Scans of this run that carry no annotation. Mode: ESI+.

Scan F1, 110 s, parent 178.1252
84.956	26
119.047	15
133.012	9
137.058	6
140.960	8
154.938	6
158.975	8
167.021	8
178.123	100

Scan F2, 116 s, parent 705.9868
84.080	7
84.910	12
393.971	11
456.302	9
602.028	17
636.377	10
644.006	100
644.841	8
645.007	16
705.980	37

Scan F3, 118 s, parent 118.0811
106.499	100
115.053	64

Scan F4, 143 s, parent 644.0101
272.946	7
325.891	8
403.989	8
435.985	10
518.917	9
522.011	8
524.767	7
601.549	8
641.004	17
644.011	100

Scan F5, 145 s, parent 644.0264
187.006	69
251.983	69
346.370	56
363.991	62
424.996	73
438.078	60
602.018	76
609.542	82
623.360	73
640.999	100

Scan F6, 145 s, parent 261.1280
84.044	9
159.033	8
172.944	9
216.981	10
218.931	9
239.010	6
251.057	5
261.130	100

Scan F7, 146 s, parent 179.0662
91.055	25
102.053	17
119.049	100
124.050	39
155.968	39
161.104	17

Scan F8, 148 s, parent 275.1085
200.881	8
203.170	6
215.091	4
222.897	9
231.027	7
234.952	10
258.924	6
259.111	6
275.110	100

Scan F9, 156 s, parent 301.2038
89.058	16
133.084	29
134.089	4
177.111	10
178.116	3
197.128	4
265.170	5
283.083	3
283.174	100
284.176	15

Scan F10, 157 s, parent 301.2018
89.058	30
90.061	2
133.065	2
133.085	16
177.107	12
283.174	100
284.178	10

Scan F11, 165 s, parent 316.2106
102.090	23
130.042	6
175.027	6
242.150	7
269.073	8
271.974	6
280.993	7
297.690	7
302.927	7
316.213	100

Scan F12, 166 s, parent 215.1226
125.987	6
149.939	6
174.934	5
185.063	8
190.001	8
197.039	6
205.084	9
215.125	100

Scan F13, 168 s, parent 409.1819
165.010	10
228.037	10
262.131	9
319.199	9
341.236	9
344.879	11
348.025	10
349.187	20
407.190	100
409.181	70

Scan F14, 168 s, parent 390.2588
89.059	40
133.084	32
177.114	17
221.135	4
265.163	7
283.176	4
327.196	3
371.225	100
372.229	23
388.254	20

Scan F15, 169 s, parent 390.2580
89.059	22
133.084	37
177.109	15
221.136	4
327.192	3
353.214	3
371.226	100
372.229	15
374.235	4
388.251	28

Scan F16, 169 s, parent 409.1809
92.983	3
145.102	4
213.078	3
241.981	3
277.065	3
288.247	3
307.015	3
349.178	17
350.193	3
407.188	100

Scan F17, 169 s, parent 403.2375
79.024	12
89.059	9
103.033	18
119.068	9
177.109	25
209.143	9
339.200	9
384.730	9
385.210	100
386.214	12

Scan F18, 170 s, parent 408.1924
170.982	10
271.999	15
324.983	15
335.036	10
349.184	35
350.193	11
381.019	9
381.044	12
389.082	9
408.197	100

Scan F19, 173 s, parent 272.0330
92.049	19
108.043	14
116.026	6
156.010	100
157.014	6
158.006	4
272.034	6

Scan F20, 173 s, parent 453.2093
84.078	5
86.094	6
145.014	4
155.999	5
271.034	6
293.012	10
412.948	6
451.006	4
451.212	17
453.211	100

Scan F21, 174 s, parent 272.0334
92.048	12
108.043	17
116.027	3
156.010	100
157.014	8
158.007	4
272.033	7

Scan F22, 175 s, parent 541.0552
108.044	5
156.010	48
157.019	7
158.973	4
227.100	3
270.988	4
271.031	100
272.032	15
273.027	8
407.004	4

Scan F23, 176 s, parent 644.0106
131.069	10
257.054	11
480.988	13
514.017	10
564.342	13
571.818	9
602.035	16
641.002	14
641.508	15
644.008	100

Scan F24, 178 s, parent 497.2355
159.000	11
224.111	12
248.936	9
259.010	11
278.966	10
303.051	14
434.016	12
450.784	12
495.240	42
497.235	100

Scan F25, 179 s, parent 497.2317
182.102	4
209.107	4
228.005	4
239.118	4
265.092	3
437.231	16
438.234	5
457.039	4
495.239	100
497.236	23

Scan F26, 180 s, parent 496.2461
176.159	17
301.958	14
308.960	15
352.141	13
412.073	16
427.092	14
432.842	12
437.242	73
438.240	13
496.251	100

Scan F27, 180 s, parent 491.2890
103.036	75
121.078	25
133.082	33
163.095	25
235.112	26
293.365	27
437.232	39
472.801	28
473.256	100
491.287	62

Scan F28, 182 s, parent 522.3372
89.059	22
133.085	35
134.088	5
177.112	16
221.137	7
265.162	4
503.306	99
504.311	21
505.314	5
520.333	100

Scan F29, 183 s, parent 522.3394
89.059	30
133.085	34
177.111	18
221.135	9
265.161	7
503.308	91
504.310	24
505.312	4
520.331	100
522.341	4

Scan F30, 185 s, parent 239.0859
105.027	6
118.924	4
133.086	9
135.041	4
143.995	5
156.872	4
156.986	9
181.090	7
203.965	6
239.086	100

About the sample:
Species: Homo sapiens
MS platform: maXis impact HD
Material: stool (fecal swab)
Method: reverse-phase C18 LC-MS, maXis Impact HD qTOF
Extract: 90% ethanol-water
Title: American Gut Phase 1 - Metabolomics
